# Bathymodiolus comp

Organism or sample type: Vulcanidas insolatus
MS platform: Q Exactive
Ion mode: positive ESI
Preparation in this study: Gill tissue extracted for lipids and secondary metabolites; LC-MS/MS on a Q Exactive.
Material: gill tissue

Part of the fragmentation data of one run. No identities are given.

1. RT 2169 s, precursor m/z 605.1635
peaks = [
    (373.209, 100),
    (375.205, 92),
    (377.203, 81),
    (376.206, 38),
    (374.213, 30),
    (547.157, 27),
    (59.050, 9),
    (395.214, 9),
    (393.213, 8),
    (391.217, 7),
    (90.977, 7),
    (378.206, 7),
    (529.149, 6),
    (371.193, 6),
    (394.219, 5),
    (505.153, 5),
    (525.306, 4),
    (575.293, 4)
]

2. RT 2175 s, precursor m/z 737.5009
peaks = [
    (737.504, 100),
    (67.034, 16),
    (90.977, 5),
    (184.074, 3),
    (519.247, 3),
    (466.031, 3),
    (506.350, 3),
    (290.808, 2),
    (243.180, 2),
    (52.003, 2),
    (86.026, 2),
    (293.123, 2)
]

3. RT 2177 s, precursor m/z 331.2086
peaks = [
    (331.209, 100),
    (269.267, 91),
    (98.984, 23),
    (302.867, 20),
    (258.877, 18),
    (268.263, 14),
    (270.270, 13),
    (284.856, 6)
]

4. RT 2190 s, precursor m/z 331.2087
peaks = [
    (331.209, 100),
    (269.267, 97),
    (98.985, 24),
    (302.867, 23),
    (258.877, 19),
    (270.270, 14),
    (268.263, 14),
    (284.857, 6)
]

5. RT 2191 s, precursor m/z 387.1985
peaks = [
    (274.953, 100),
    (287.146, 72),
    (387.197, 44),
    (149.023, 25),
    (212.952, 21),
    (256.942, 18),
    (321.141, 16),
    (247.094, 13),
    (263.089, 13),
    (60.082, 8),
    (57.071, 7),
    (59.050, 6),
    (275.956, 5),
    (111.117, 5),
    (339.151, 5),
    (230.964, 5),
    (90.977, 4),
    (297.167, 4)
]

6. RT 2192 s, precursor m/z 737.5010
peaks = [
    (737.503, 100),
    (90.977, 5),
    (184.073, 3),
    (345.179, 3),
    (164.017, 2),
    (333.997, 2),
    (721.219, 2),
    (335.274, 2),
    (92.920, 2),
    (251.963, 2),
    (81.071, 2)
]

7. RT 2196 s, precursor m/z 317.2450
peaks = [
    (258.877, 100),
    (302.867, 87),
    (256.227, 46),
    (288.843, 39),
    (284.856, 25),
    (240.866, 14),
    (303.868, 11),
    (259.878, 10),
    (90.977, 8),
    (178.866, 7),
    (315.129, 5),
    (226.843, 4),
    (238.217, 4)
]

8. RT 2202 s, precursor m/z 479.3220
peaks = [
    (161.029, 100),
    (395.300, 20),
    (377.290, 20),
    (359.279, 15),
    (162.031, 7),
    (179.040, 6),
    (378.294, 5),
    (405.223, 4)
]

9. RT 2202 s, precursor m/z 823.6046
peaks = [
    (413.266, 100),
    (301.140, 21),
    (414.270, 12)
]

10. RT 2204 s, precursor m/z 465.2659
peaks = [
    (391.229, 100),
    (389.213, 48),
    (294.316, 28),
    (392.233, 17),
    (390.217, 10),
    (312.326, 10),
    (265.089, 7),
    (292.300, 5),
    (387.199, 5)
]

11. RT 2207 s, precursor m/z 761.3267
peaks = [
    (350.987, 100),
    (433.329, 43),
    (274.980, 20),
    (371.194, 19),
    (403.221, 15),
    (434.332, 15),
    (59.050, 14),
    (348.991, 8),
    (272.983, 8),
    (579.042, 6),
    (546.746, 5),
    (89.060, 4)
]

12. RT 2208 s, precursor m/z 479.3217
peaks = [
    (161.030, 100),
    (377.290, 22),
    (395.301, 20),
    (359.279, 18),
    (162.031, 8),
    (179.040, 5),
    (378.291, 5),
    (405.223, 5),
    (396.303, 4)
]
